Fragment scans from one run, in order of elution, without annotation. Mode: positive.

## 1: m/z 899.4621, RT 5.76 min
-----
107.0485 / 6294
117.0692 / 9999
119.0844 / 6479
130.0766 / 7589
143.0826 / 6294
183.1167 / 7959
195.1178 / 7774
209.1296 / 8514
277.1989 / 8889
337.2201 / 8514
393.2360 / 6294
419.2214 / 7034
479.2436 / 6479
480.2358 / 6109
518.2858 / 6294
818.3912 / 6479
819.3848 / 6849
896.4360 / 6294
-----

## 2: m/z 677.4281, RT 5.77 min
-----
117.0949 / 813
124.0834 / 1025
151.1105 / 813
175.1067 / 813
201.1212 / 848
219.1133 / 1520
251.0965 / 848
333.1997 / 2049
337.1042 / 9047
338.1062 / 1413
359.2285 / 1025
365.1361 / 9999
365.1999 / 1060
366.1382 / 4875
435.3237 / 848
453.2732 / 1343
474.2879 / 989
617.4055 / 1095
-----

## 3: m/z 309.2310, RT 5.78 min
-----
105.0386 / 633
109.1010 / 905
125.0952 / 829
135.0795 / 1900
137.0934 / 663
153.0904 / 1689
163.0762 / 799
165.0915 / 2096
166.0949 / 649
171.1018 / 1976
179.1072 / 679
245.1889 / 2126
263.2013 / 3017
264.2043 / 724
273.1839 / 1628
291.1958 / 9999
292.2008 / 4343
307.0943 / 1417
-----

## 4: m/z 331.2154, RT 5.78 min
-----
96.9390 / 393
105.0329 / 2378
106.0353 / 524
109.0387 / 393
112.0869 / 468
114.0850 / 431
121.1004 / 431
133.1032 / 393
148.9697 / 431
149.0591 / 9999
150.0615 / 1442
150.0833 / 431
163.0780 / 393
185.1583 / 412
219.0662 / 412
235.2462 / 393
239.1874 / 431
281.1673 / 580
-----

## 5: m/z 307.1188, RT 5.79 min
-----
105.0338 / 1193
109.0325 / 914
109.1066 / 1244
125.0954 / 1421
135.0811 / 990
151.1158 / 1142
153.0898 / 1776
163.0758 / 4643
165.0895 / 2284
171.1026 / 1244
172.1018 / 660
179.1051 / 1117
245.1884 / 1142
247.2034 / 1117
263.1992 / 2208
273.1797 / 1167
291.1948 / 9999
292.1972 / 1371
-----

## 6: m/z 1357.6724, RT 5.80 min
-----
167.0801 / 1881
219.1180 / 1822
229.1112 / 2705
878.4004 / 1999
997.4458 / 1999
998.4672 / 2058
1057.4722 / 1941
1117.4973 / 4292
1118.4868 / 1764
1177.5028 / 3644
1178.5366 / 2939
1237.5288 / 9999
1238.5177 / 2705
1240.5334 / 1822
1297.5387 / 9229
1298.5474 / 7939
1299.5322 / 2705
1300.5549 / 1941
-----

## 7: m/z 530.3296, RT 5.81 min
-----
103.0406 / 1047
105.0709 / 1097
171.1016 / 723
203.1823 / 898
239.1444 / 648
261.1103 / 1122
262.1087 / 798
270.2341 / 773
297.0797 / 798
302.0456 / 623
335.1862 / 623
369.1203 / 623
369.2311 / 673
375.2231 / 873
389.2685 / 9999
390.2670 / 4338
391.2687 / 1247
504.1771 / 673
-----

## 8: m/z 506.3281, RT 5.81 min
-----
145.0211 / 951
145.0954 / 675
163.0298 / 705
191.1063 / 798
198.0789 / 767
249.1886 / 705
306.1474 / 705
306.8123 / 705
309.2026 / 705
315.1678 / 736
348.1046 / 798
365.2689 / 9999
366.2724 / 2729
373.2729 / 767
475.2714 / 859
483.8448 / 705
498.4786 / 798
503.2877 / 981
-----

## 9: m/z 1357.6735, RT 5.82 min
-----
195.1201 / 3131
227.1392 / 3478
381.2206 / 3478
495.2865 / 3825
513.3083 / 3215
817.3771 / 3825
998.4501 / 4260
1057.4722 / 4870
1117.4830 / 4435
1118.4945 / 3478
1177.5032 / 7216
1178.5118 / 7131
1237.5176 / 8170
1238.5289 / 5996
1239.5349 / 3825
1297.5537 / 9999
1298.5468 / 8345
1353.6150 / 5304
-----

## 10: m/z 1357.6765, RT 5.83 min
-----
341.1909 / 1989
496.2880 / 1785
555.3115 / 3570
675.3536 / 2040
998.4551 / 1785
1057.4664 / 1785
1117.4911 / 2908
1177.5106 / 2755
1178.5044 / 2806
1179.5040 / 1785
1237.5209 / 6070
1238.5275 / 5000
1239.5168 / 3468
1297.5487 / 9999
1298.5667 / 4848
1353.6241 / 3264
1354.6250 / 3316
1355.5665 / 1938
-----

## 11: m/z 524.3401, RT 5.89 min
-----
97.1016 / 958
105.0325 / 2107
125.0020 / 1532
184.0714 / 5478
197.0113 / 920
197.1034 / 958
250.9178 / 1034
276.0926 / 958
323.2422 / 996
339.2890 / 9999
340.2933 / 2107
354.1501 / 1111
365.1276 / 1992
391.1726 / 958
402.1814 / 1302
453.3409 / 920
473.3561 / 1341
522.3566 / 4177
-----

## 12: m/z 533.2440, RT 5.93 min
-----
105.0331 / 1640
163.0746 / 1282
178.9956 / 279
197.0099 / 449
359.0810 / 259
362.1277 / 9999
363.1298 / 1505
364.1195 / 329
381.1012 / 209
399.1189 / 658
503.1381 / 2956
504.1433 / 817
505.1380 / 269
521.1497 / 379
522.1590 / 234
531.3654 / 489
-----

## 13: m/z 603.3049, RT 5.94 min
-----
109.0991 / 676
133.0867 / 555
169.1024 / 604
192.1055 / 531
257.0751 / 628
261.1098 / 4082
262.1072 / 1957
263.1104 / 604
263.8587 / 555
289.1687 / 580
297.1896 / 580
310.2106 / 580
362.1402 / 580
365.1351 / 9999
366.1400 / 2319
375.2594 / 604
521.2357 / 555
597.8797 / 580
-----

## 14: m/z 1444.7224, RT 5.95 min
-----
315.1363 / 2389
682.3735 / 2389
701.3749 / 3806
1023.4694 / 2743
1083.4752 / 2920
1143.4923 / 2832
1203.4946 / 4160
1204.5017 / 3540
1205.5349 / 3273
1263.5415 / 9999
1264.5360 / 4423
1323.5596 / 7787
1324.5718 / 4069
1325.5653 / 4160
1326.5697 / 3186
1383.5684 / 8846
1384.5872 / 7612
1385.6128 / 6459
-----

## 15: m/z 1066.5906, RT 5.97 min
-----
105.0693 / 6029
129.0678 / 6573
169.0968 / 4931
181.1006 / 6029
183.1167 / 5480
192.0916 / 5617
199.1438 / 8357
219.1123 / 5068
221.1287 / 6303
223.1512 / 4794
235.1475 / 5892
245.1315 / 4794
329.2261 / 6847
749.3620 / 5205
831.3801 / 5754
989.4608 / 9999
990.4554 / 6303
991.4504 / 5480
-----

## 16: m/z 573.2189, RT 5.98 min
-----
143.1000 / 1297
165.0957 / 1213
166.0880 / 1088
177.1108 / 1882
199.1255 / 1380
233.0779 / 2217
233.1830 / 1673
236.1742 / 1129
243.1180 / 1129
261.1076 / 6902
277.2163 / 1965
321.2419 / 1464
337.1054 / 9999
338.1100 / 2384
365.1400 / 3263
476.6681 / 1088
486.2883 / 1171
519.7924 / 1129
-----

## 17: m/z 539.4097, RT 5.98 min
-----
121.0669 / 4150
133.0842 / 4243
155.0936 / 3112
177.1080 / 3301
233.1864 / 5942
261.1106 / 2546
300.1996 / 2830
337.1151 / 2546
384.1494 / 2641
474.7852 / 3772
474.8123 / 3679
503.7434 / 2641
530.8514 / 9999
531.3532 / 6602
531.8467 / 5374
533.3272 / 9335
533.8376 / 4243
537.3447 / 3583
-----

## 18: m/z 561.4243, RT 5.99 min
-----
149.0932 / 2796
198.7763 / 3011
209.1142 / 4732
227.1740 / 2580
233.1940 / 3979
262.1232 / 2580
303.1316 / 2689
349.6829 / 2580
365.1368 / 2689
407.2057 / 3118
509.9979 / 4192
539.2805 / 2580
552.8739 / 9999
553.1639 / 2580
553.2714 / 2580
553.3644 / 5053
555.3386 / 4946
559.3187 / 3011
-----

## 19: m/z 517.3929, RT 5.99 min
-----
116.0515 / 1973
121.0648 / 1837
149.0620 / 1837
221.1932 / 1905
233.1910 / 2450
295.0714 / 2041
298.1567 / 1837
320.1646 / 1769
367.7501 / 2041
463.7595 / 2244
475.2670 / 2041
508.8398 / 9999
509.3406 / 6192
509.8419 / 4421
510.3390 / 2585
511.3167 / 9727
511.8153 / 2041
515.2810 / 2244
-----

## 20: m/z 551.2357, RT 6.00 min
-----
105.0347 / 3957
105.9180 / 244
106.0358 / 592
115.9616 / 395
133.0849 / 282
149.0604 / 9999
150.0625 / 1006
193.0860 / 4782
245.1592 / 254
291.1057 / 291
293.1776 / 254
341.1035 / 705
342.1079 / 263
351.1419 / 291
352.1424 / 263
365.1288 / 301
385.1252 / 282
526.9844 / 404
-----

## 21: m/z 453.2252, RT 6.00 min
-----
102.0455 / 3420
121.0659 / 3288
133.0851 / 7235
168.1133 / 4340
177.1198 / 3420
201.0394 / 3552
209.1207 / 3684
221.1404 / 3288
265.1682 / 3684
277.2117 / 9999
295.0659 / 5000
326.2054 / 5392
364.1860 / 3684
389.2082 / 4472
407.2054 / 3946
434.0717 / 3420
446.2607 / 4076
451.3084 / 5655
-----

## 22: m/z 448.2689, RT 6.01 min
-----
101.0617 / 714
105.0334 / 4191
133.0842 / 1490
149.0600 / 5405
153.0624 / 745
163.0750 / 9999
164.0801 / 1149
181.0901 / 745
199.1241 / 776
216.0835 / 931
221.1311 / 745
225.1348 / 839
288.0605 / 745
331.1909 / 931
378.6935 / 839
419.2214 / 807
431.3419 / 931
445.7778 / 870
-----

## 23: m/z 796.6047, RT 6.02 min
-----
121.0660 / 9048
129.0333 / 3094
131.0900 / 3335
133.0872 / 5954
135.1157 / 5120
147.0780 / 4882
159.1135 / 3094
200.1102 / 2977
215.0880 / 3215
233.1897 / 9999
234.1969 / 3094
277.2205 / 3215
441.2680 / 3094
603.6397 / 2977
632.8662 / 2977
667.2959 / 3928
779.5099 / 9881
780.5093 / 7022
-----

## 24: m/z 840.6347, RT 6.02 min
-----
143.1071 / 4533
148.0853 / 3751
149.0960 / 4064
176.9110 / 3595
211.1405 / 4220
217.1736 / 4064
233.1884 / 9999
366.1417 / 5937
394.3329 / 3595
495.3462 / 5159
510.7344 / 3751
548.3949 / 3751
567.2935 / 3751
571.7046 / 3595
630.2928 / 4064
635.3096 / 4533
779.6832 / 4064
823.5378 / 6564
-----

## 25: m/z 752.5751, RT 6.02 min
-----
93.0364 / 2920
149.0960 / 3256
159.1149 / 3818
228.1701 / 2920
233.1905 / 8424
365.1313 / 7414
367.1388 / 2808
375.1884 / 3930
385.2160 / 4155
421.2840 / 3593
454.2340 / 3033
470.0322 / 2920
484.2365 / 3930
578.7816 / 3033
583.2867 / 3145
735.4875 / 9999
736.4995 / 3370
737.4968 / 4380
-----

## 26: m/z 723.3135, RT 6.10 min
-----
212.1383 / 337
263.1676 / 258
362.1208 / 268
365.1404 / 516
365.2149 / 248
366.1400 / 268
379.1500 / 665
380.1550 / 327
380.7275 / 268
381.1091 / 9999
382.1128 / 3313
383.1124 / 1300
411.8083 / 397
509.3376 / 258
512.5692 / 357
515.7523 / 258
542.3027 / 327
604.2062 / 337
-----

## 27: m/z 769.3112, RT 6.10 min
-----
105.0349 / 1380
163.0732 / 882
197.0093 / 1493
215.0220 / 656
239.0705 / 656
245.1373 / 588
348.6722 / 679
372.1749 / 633
381.1019 / 1289
423.0977 / 882
425.0836 / 679
427.1075 / 9999
428.1107 / 2149
429.1050 / 792
445.1185 / 1628
446.1122 / 769
450.2935 / 611
595.3486 / 633
-----

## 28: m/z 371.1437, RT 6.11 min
-----
98.9303 / 362
101.0638 / 362
105.0331 / 8666
105.0725 / 362
106.0390 / 738
145.0667 / 391
148.9819 / 362
163.0754 / 9999
164.0789 / 1172
195.0127 / 405
295.0383 / 550
309.0909 / 1244
310.0798 / 391
316.0086 / 362
353.4186 / 376
368.1457 / 738
369.1421 / 593
369.2184 / 362
-----

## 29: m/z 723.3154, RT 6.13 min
-----
105.0379 / 243
213.1707 / 264
353.2168 / 222
381.1094 / 9999
382.1118 / 4419
383.1093 / 1278
384.1023 / 215
481.2941 / 208
719.3433 / 215
-----

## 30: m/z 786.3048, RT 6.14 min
-----
105.0332 / 1648
160.9913 / 843
163.0725 / 1322
179.0015 / 728
197.0090 / 1130
270.1158 / 575
279.8587 / 575
343.1526 / 881
365.1366 / 900
371.1172 / 536
381.1116 / 766
444.0949 / 9999
445.0971 / 1820
446.0978 / 1149
462.1087 / 6015
463.1097 / 1877
599.3437 / 536
616.2551 / 594
-----

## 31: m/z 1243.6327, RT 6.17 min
-----
129.0717 / 3981
247.1464 / 3981
273.1667 / 3674
381.2602 / 3571
561.2983 / 3879
562.3204 / 4183
681.3643 / 3571
884.4009 / 4084
943.4341 / 9494
1003.4542 / 4897
1063.4674 / 8365
1064.4784 / 4490
1123.4955 / 9999
1124.4937 / 6428
1183.5162 / 4897
1184.5129 / 4798
1185.5221 / 4897
1239.5758 / 5919
-----

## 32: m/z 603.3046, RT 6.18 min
-----
105.0338 / 529
127.0758 / 577
155.0937 / 553
202.0302 / 529
210.1190 / 601
221.1460 / 745
261.1104 / 2235
262.1107 / 553
303.1940 / 914
337.1027 / 1034
337.2043 / 769
365.1360 / 9999
366.1419 / 2812
366.1886 / 553
367.1373 / 721
397.2523 / 1034
403.2310 / 553
531.3297 / 577
-----

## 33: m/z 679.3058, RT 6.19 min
-----
141.1162 / 220
163.9502 / 212
183.1025 / 212
211.7622 / 227
221.1431 / 212
285.1053 / 204
291.8357 / 251
319.1985 / 502
320.1940 / 220
337.1039 / 4924
337.2070 / 627
338.1088 / 1012
365.1367 / 9999
366.1396 / 2666
367.1437 / 384
373.7496 / 212
-----

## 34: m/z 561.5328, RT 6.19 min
-----
95.0890 / 5231
102.0657 / 3847
118.0695 / 4771
119.0860 / 6615
124.0303 / 3692
159.1186 / 4308
177.1095 / 4000
180.1069 / 3847
227.2021 / 9999
233.7878 / 4463
255.2102 / 3847
261.1083 / 5079
289.1855 / 3847
365.1203 / 5387
385.1831 / 4615
459.9397 / 3847
472.2076 / 5847
543.4604 / 3847
-----

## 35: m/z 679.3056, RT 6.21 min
-----
102.0677 / 252
162.1881 / 200
243.1492 / 208
320.1968 / 408
337.1046 / 3745
337.2080 / 638
338.1081 / 794
353.2113 / 200
365.1354 / 9999
366.1396 / 2322
367.1364 / 475
433.4716 / 200
447.3159 / 215
-----

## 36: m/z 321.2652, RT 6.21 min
-----
95.0838 / 4221
125.0532 / 4889
139.1508 / 4221
166.1624 / 5334
167.1327 / 4665
185.1622 / 5998
197.1483 / 9999
207.0378 / 5778
213.0343 / 4445
221.1904 / 4665
231.2168 / 4445
235.1701 / 5554
262.7230 / 4889
263.2335 / 4445
279.1839 / 5554
299.1394 / 4889
301.1135 / 4665
312.1361 / 4445
-----

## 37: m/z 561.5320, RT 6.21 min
-----
95.0844 / 9143
97.0664 / 5000
114.0469 / 4657
119.0806 / 6210
121.1014 / 4311
135.1158 / 6210
145.0999 / 6726
149.0985 / 9999
152.8215 / 4657
231.1534 / 5175
261.1053 / 9143
302.2151 / 4657
337.2115 / 4139
361.7165 / 3966
365.1621 / 4484
406.2393 / 4484
406.7444 / 5520
503.3429 / 4139
-----

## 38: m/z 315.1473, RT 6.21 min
-----
105.0073 / 603
105.0343 / 2712
106.0377 / 575
123.1157 / 575
149.0204 / 959
149.0596 / 9999
150.0613 / 2082
150.1370 / 603
151.1169 / 603
163.0705 / 712
177.1704 / 603
193.1569 / 603
197.1519 / 685
205.0799 / 657
211.1146 / 603
221.2298 / 630
263.2365 / 1123
279.2304 / 712
-----

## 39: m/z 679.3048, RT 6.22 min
-----
319.1967 / 207
337.1043 / 4353
338.1080 / 939
339.1084 / 613
365.1357 / 9999
366.1398 / 1858
367.1415 / 657
676.2761 / 267
-----

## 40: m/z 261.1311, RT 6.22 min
-----
123.1262 / 3773
127.1139 / 3962
189.1324 / 3962
190.8700 / 4905
194.0975 / 4151
198.0762 / 4151
202.1631 / 4151
219.2106 / 3962
224.1693 / 3584
244.8854 / 4151
245.2267 / 9999
246.2345 / 4340
259.2122 / 3962
-----

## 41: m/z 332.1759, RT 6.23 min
-----
105.0340 / 2558
106.0373 / 1058
149.0598 / 9999
150.0645 / 2614
173.0579 / 365
214.1792 / 442
222.9741 / 384
277.2275 / 384
283.7975 / 365
295.0817 / 423
308.1233 / 481
326.8451 / 615
-----

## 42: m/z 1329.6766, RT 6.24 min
-----
323.1707 / 2881
337.1189 / 3051
909.4315 / 5255
910.4355 / 3051
1029.4650 / 3730
1089.4838 / 7459
1149.4945 / 8733
1150.5022 / 5088
1151.5345 / 5000
1209.5295 / 9999
1210.5278 / 5934
1211.5134 / 4409
1269.5493 / 9496
1270.5466 / 4325
1271.5646 / 5000
1325.6150 / 3221
1325.6594 / 4832
1326.5938 / 3560
-----

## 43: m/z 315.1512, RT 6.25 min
-----
97.0996 / 578
105.0340 / 4553
106.0361 / 915
111.1168 / 747
149.0591 / 9999
150.0623 / 2024
151.1008 / 651
163.1482 / 1157
168.1494 / 651
199.0146 / 651
203.0828 / 626
245.2273 / 674
263.2384 / 964
266.9486 / 578
277.2336 / 602
279.2293 / 1711
296.2249 / 915
298.2425 / 602
-----

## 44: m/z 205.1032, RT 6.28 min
-----
93.0345 / 382
98.9561 / 419
105.0338 / 455
121.0278 / 1166
149.0234 / 9999
150.0264 / 1766
156.9888 / 401
166.9810 / 346
168.0413 / 474
180.9591 / 401
187.1823 / 346
-----

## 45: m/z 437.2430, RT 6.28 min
-----
149.0242 / 3158
160.9917 / 3947
186.0057 / 2683
195.0119 / 2840
204.0174 / 2789
204.9792 / 4419
217.0527 / 4891
235.0629 / 4736
241.0022 / 3104
253.0758 / 4210
261.0443 / 7786
271.0843 / 2737
279.0513 / 3736
297.0641 / 9999
298.0712 / 3684
307.1384 / 7786
353.1244 / 3052
409.1874 / 5155
-----

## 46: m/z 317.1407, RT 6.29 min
-----
105.0343 / 2293
149.0593 / 9999
187.0218 / 968
192.0971 / 968
204.0191 / 1720
214.0919 / 1111
223.0475 / 2293
232.0793 / 932
251.0743 / 2832
252.0767 / 2330
260.0790 / 1398
261.0466 / 1039
279.1075 / 932
280.1082 / 968
282.0750 / 1039
297.0656 / 2258
301.1397 / 3369
315.0844 / 1219
-----

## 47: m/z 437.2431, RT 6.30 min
-----
149.0290 / 2386
204.9808 / 4153
209.0079 / 3155
217.0573 / 2461
222.9949 / 2770
235.0652 / 3540
240.9998 / 3078
253.0703 / 5769
271.0849 / 4002
279.0545 / 5846
279.1082 / 2846
297.0638 / 3770
301.1392 / 2461
307.1353 / 9999
335.1105 / 2846
341.1174 / 2616
396.0643 / 2461
419.3289 / 2616
-----

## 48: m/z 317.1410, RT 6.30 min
-----
105.0343 / 4211
106.0373 / 836
118.0076 / 964
129.0220 / 1286
149.0600 / 9999
150.0635 / 1897
173.0369 / 804
195.0099 / 868
201.1494 / 836
214.0337 / 836
221.1341 / 836
223.0410 / 836
234.0553 / 868
260.0547 / 836
279.0471 / 836
279.1041 / 1446
288.1247 / 964
301.1375 / 1061
-----

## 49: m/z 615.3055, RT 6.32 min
-----
105.0358 / 1102
109.1034 / 1023
123.1174 / 984
133.0819 / 1654
177.1057 / 1023
207.7823 / 1063
295.6866 / 1339
317.2106 / 1260
319.2261 / 5395
320.2231 / 1023
325.2325 / 1023
337.1043 / 9999
338.1091 / 3740
407.2898 / 1417
441.2932 / 1339
451.8521 / 1181
595.4293 / 1693
612.4639 / 1221
-----

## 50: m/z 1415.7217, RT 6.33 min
-----
156.0882 / 3274
187.1079 / 2637
289.2092 / 2365
1056.4835 / 2365
1115.5084 / 4365
1175.5297 / 3819
1235.5287 / 3274
1236.5388 / 4637
1237.5726 / 2365
1295.5824 / 7730
1296.5364 / 3728
1296.6099 / 3911
1355.5887 / 9999
1356.5850 / 6095
1357.5916 / 3001
1358.6077 / 2456
1411.6475 / 3091
1412.6654 / 6003
-----

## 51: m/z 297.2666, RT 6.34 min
-----
95.0858 / 1132
109.1007 / 1804
110.1044 / 1152
111.1186 / 902
119.0863 / 1285
127.1143 / 940
137.1324 / 979
147.1156 / 979
155.1440 / 2438
169.1224 / 9999
187.1455 / 1056
195.1381 / 1267
219.2105 / 998
233.2238 / 1171
251.2369 / 1285
261.2199 / 1247
279.2317 / 6274
280.2322 / 1229
-----

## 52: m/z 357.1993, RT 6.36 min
-----
105.0330 / 3257
116.0601 / 488
119.0475 / 1256
134.9932 / 442
139.1460 / 442
151.1448 / 488
159.0482 / 558
163.0752 / 9999
164.0698 / 581
177.0918 / 1837
178.0965 / 930
183.1024 / 442
203.0800 / 651
214.9306 / 442
221.2228 / 512
323.2209 / 488
337.2687 / 512
348.2047 / 535
-----

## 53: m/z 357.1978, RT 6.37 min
-----
91.0553 / 460
105.0337 / 2778
106.0367 / 503
117.0713 / 503
119.0513 / 2101
150.1345 / 460
161.0910 / 460
163.0753 / 9999
177.0903 / 2319
178.0930 / 569
183.1724 / 460
203.1736 / 525
307.2583 / 503
308.3292 / 503
321.1937 / 503
323.2554 / 503
338.2773 / 569
355.2375 / 481
-----

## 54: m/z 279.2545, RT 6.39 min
-----
93.0364 / 956
93.0729 / 845
109.0978 / 845
111.0823 / 1691
121.0267 / 1177
127.0713 / 919
149.0239 / 9999
149.1313 / 1250
151.1473 / 919
153.0907 / 956
153.1281 / 4375
161.1314 / 1617
167.0322 / 956
183.1698 / 956
235.0999 / 992
243.2100 / 2573
251.2343 / 1507
252.2423 / 919
-----

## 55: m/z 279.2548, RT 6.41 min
-----
95.0867 / 712
107.0867 / 629
109.1003 / 646
135.1149 / 1987
149.0237 / 9999
149.0965 / 596
150.0260 / 2102
153.1279 / 3808
154.1269 / 712
163.1136 / 762
163.1464 / 679
171.1354 / 745
181.1276 / 612
233.2262 / 1142
243.2092 / 612
251.2381 / 1126
252.2371 / 596
261.2174 / 1539
-----

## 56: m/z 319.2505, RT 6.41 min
-----
105.0358 / 9999
149.0183 / 7141
150.0638 / 8212
159.1160 / 8212
180.9991 / 7857
191.1090 / 6786
314.0498 / 6786
-----

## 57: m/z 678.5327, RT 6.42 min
-----
117.0906 / 552
118.0802 / 438
124.0830 / 454
131.0922 / 471
217.1165 / 438
264.8348 / 487
291.2279 / 601
335.2560 / 487
337.1053 / 4609
338.1076 / 1120
363.2483 / 568
365.1355 / 9999
366.1379 / 1817
367.1453 / 682
379.1487 / 1006
641.4183 / 487
661.4496 / 795
662.4451 / 682
-----

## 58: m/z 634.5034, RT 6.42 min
-----
133.0867 / 1577
164.0800 / 1076
177.1160 / 1115
194.8822 / 962
221.1361 / 1153
247.2057 / 1307
291.2279 / 962
303.1870 / 1000
312.2448 / 1115
319.2320 / 1039
337.1034 / 9999
349.1960 / 1039
357.2114 / 1230
361.2324 / 1346
369.6820 / 1115
455.5578 / 1039
617.4245 / 2999
618.4323 / 1654
-----

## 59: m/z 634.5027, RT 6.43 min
-----
118.0781 / 3714
133.0856 / 3513
149.0969 / 1891
177.1105 / 5607
235.1364 / 2161
247.2014 / 3107
265.1669 / 2364
269.2505 / 2904
291.2306 / 2094
337.1017 / 8305
342.7683 / 1823
365.1357 / 4594
379.1491 / 1891
477.9410 / 1823
617.4246 / 9999
618.4207 / 3849
619.4218 / 2565
631.0657 / 2026
-----

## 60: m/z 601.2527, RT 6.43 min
-----
102.0673 / 1402
133.0865 / 1729
149.0936 / 1122
150.0663 / 1122
180.0054 / 1168
183.2074 / 1308
199.1219 / 1168
221.1282 / 1168
238.9169 / 1215
261.1132 / 1822
360.7489 / 1168
365.1333 / 9999
366.1366 / 3551
413.0886 / 1449
590.3914 / 1168
593.3034 / 1168
593.9115 / 1870
594.4035 / 1495
-----

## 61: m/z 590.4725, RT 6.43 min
-----
149.0232 / 1622
177.1086 / 2297
221.1382 / 1689
228.0560 / 1960
243.1398 / 1824
255.1611 / 2770
335.2596 / 2569
343.2249 / 1689
365.1505 / 1824
375.2519 / 1757
411.3446 / 1892
447.2566 / 2432
448.2666 / 3718
541.3357 / 1757
569.3632 / 1689
573.3991 / 9999
574.4051 / 5810
578.9825 / 1757
-----

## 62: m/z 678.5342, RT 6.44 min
-----
91.0563 / 362
105.0358 / 348
177.1111 / 432
177.1306 / 348
233.0647 / 334
237.1377 / 348
289.2159 / 334
337.1046 / 6601
337.1753 / 348
338.1092 / 794
364.2571 / 557
365.1361 / 9999
366.1392 / 2479
429.3168 / 418
541.7197 / 334
592.2432 / 362
636.3775 / 418
663.4493 / 404
-----

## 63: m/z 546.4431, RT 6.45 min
-----
133.0858 / 2514
147.0805 / 866
177.1125 / 2095
221.1374 / 2541
241.2121 / 1006
291.2285 / 1732
292.2333 / 810
307.1920 / 866
335.2583 / 1955
337.1051 / 4077
338.1080 / 922
403.2317 / 3183
406.2471 / 1006
469.3213 / 1006
529.3717 / 9999
530.3761 / 3547
531.3875 / 893
543.9434 / 838
-----

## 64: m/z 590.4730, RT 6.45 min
-----
107.0848 / 1479
119.0827 / 1429
121.0829 / 1429
131.0718 / 1378
133.0871 / 1378
202.1122 / 1582
207.1379 / 1582
219.1213 / 1837
222.1406 / 1378
247.2048 / 1429
262.1270 / 1378
291.2279 / 2653
335.2488 / 1378
447.2648 / 1684
448.2555 / 1378
494.1509 / 1378
573.4016 / 9999
574.3952 / 1479
-----

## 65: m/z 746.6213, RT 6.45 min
-----
177.1121 / 3555
179.1129 / 2776
239.1014 / 3665
265.0840 / 2776
290.9939 / 2888
365.1373 / 4220
430.8631 / 3110
466.2164 / 2776
485.3067 / 3000
538.7850 / 2776
590.8843 / 2776
633.8721 / 2888
657.9144 / 3555
727.5363 / 2888
729.5315 / 4111
730.5334 / 3889
744.4501 / 2776
744.5449 / 9999
-----

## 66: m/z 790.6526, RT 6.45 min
-----
109.1011 / 4259
177.1123 / 4259
236.1406 / 4816
241.2368 / 4446
294.2148 / 4259
295.0407 / 4075
337.1921 / 5370
423.7485 / 4446
449.2523 / 4259
464.2308 / 4446
614.2871 / 4446
637.3109 / 4446
646.1910 / 4629
729.1193 / 4259
773.5721 / 4259
774.5594 / 6852
787.4587 / 6481
788.5695 / 9999
-----

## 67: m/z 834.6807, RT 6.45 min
-----
105.0317 / 5110
170.1014 / 5331
241.2129 / 7777
242.1425 / 6444
278.1018 / 5331
286.0528 / 5331
372.8735 / 5331
397.2404 / 5331
406.1950 / 5331
417.2209 / 5777
493.3380 / 5331
496.2482 / 6444
627.3810 / 5556
635.3820 / 6223
783.6580 / 5556
805.8267 / 6665
817.5873 / 8886
832.5925 / 9999
-----

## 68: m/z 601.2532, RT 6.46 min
-----
105.0350 / 1608
133.0866 / 1830
149.0590 / 1518
163.0761 / 1920
177.1136 / 1875
233.0766 / 2367
261.1099 / 6786
271.2594 / 1339
283.2622 / 1830
296.1996 / 1429
319.2196 / 2009
343.2777 / 1562
365.1355 / 9999
366.1379 / 1741
589.8904 / 1964
593.9201 / 2946
594.4113 / 2455
596.8874 / 2367
-----

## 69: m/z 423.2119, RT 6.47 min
-----
105.0346 / 5456
125.0932 / 5682
129.0649 / 5456
133.0895 / 7728
146.1078 / 4773
163.0273 / 5682
166.0931 / 5682
175.0909 / 5000
205.1737 / 5230
237.1652 / 5230
240.1632 / 5456
249.0317 / 5682
301.1439 / 9999
331.1945 / 5456
339.2198 / 5682
350.1702 / 6592
353.1964 / 7728
421.2985 / 7275
-----

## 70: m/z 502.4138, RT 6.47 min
-----
118.0802 / 985
133.0855 / 1894
138.0575 / 1023
145.0618 / 1439
165.0940 / 1742
242.2198 / 1023
243.0871 / 909
247.2043 / 947
291.2283 / 1515
359.2034 / 5795
407.2997 / 1061
407.3348 / 1590
424.3618 / 1288
425.3580 / 909
485.3449 / 9999
486.3474 / 3447
487.3597 / 2424
497.3516 / 1023
-----

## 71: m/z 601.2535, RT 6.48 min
-----
105.0327 / 5890
149.0578 / 2555
163.0742 / 3722
164.0789 / 2555
177.1133 / 2390
221.1385 / 4277
233.0773 / 6777
243.1535 / 2667
261.1092 / 4277
265.1651 / 2278
283.2686 / 2333
365.1386 / 9999
381.0955 / 4556
585.4039 / 2223
593.9179 / 5278
594.4136 / 3055
594.9224 / 2390
596.3812 / 3055
-----

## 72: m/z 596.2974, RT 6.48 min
-----
105.0340 / 4680
106.0363 / 397
133.0844 / 417
149.0601 / 5258
150.0613 / 1109
163.0752 / 9999
164.0778 / 1760
165.0765 / 387
193.0864 / 3022
221.1164 / 2197
222.1202 / 509
319.2215 / 549
341.1016 / 4253
342.1017 / 1434
369.1359 / 1261
399.1439 / 895
413.1604 / 478
579.2128 / 387
-----

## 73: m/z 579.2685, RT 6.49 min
-----
105.0333 / 5922
149.0598 / 7001
150.0624 / 1615
163.0758 / 9999
164.0767 / 2076
193.0847 / 3564
221.1203 / 846
243.1531 / 795
256.1894 / 871
265.1604 / 897
341.0974 / 1538
366.1353 / 795
399.1432 / 1307
480.8068 / 1025
571.8998 / 1359
572.4049 / 1384
576.4152 / 1025
577.4205 / 1307
-----

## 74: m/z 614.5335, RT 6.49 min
-----
109.0305 / 1509
133.0862 / 4086
141.9109 / 1635
221.0011 / 1509
221.1376 / 2201
265.1648 / 2326
319.2241 / 4780
335.6603 / 1635
337.1033 / 6790
338.0984 / 1572
400.3017 / 1635
415.2517 / 1572
416.2625 / 1572
515.3868 / 1572
595.4433 / 4401
597.4604 / 9999
598.4630 / 1823
612.4646 / 8866
-----

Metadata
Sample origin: Homo sapiens
Mass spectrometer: maXis
Preparation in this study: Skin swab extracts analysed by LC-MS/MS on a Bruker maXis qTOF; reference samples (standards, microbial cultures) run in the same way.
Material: skin swab
Dataset: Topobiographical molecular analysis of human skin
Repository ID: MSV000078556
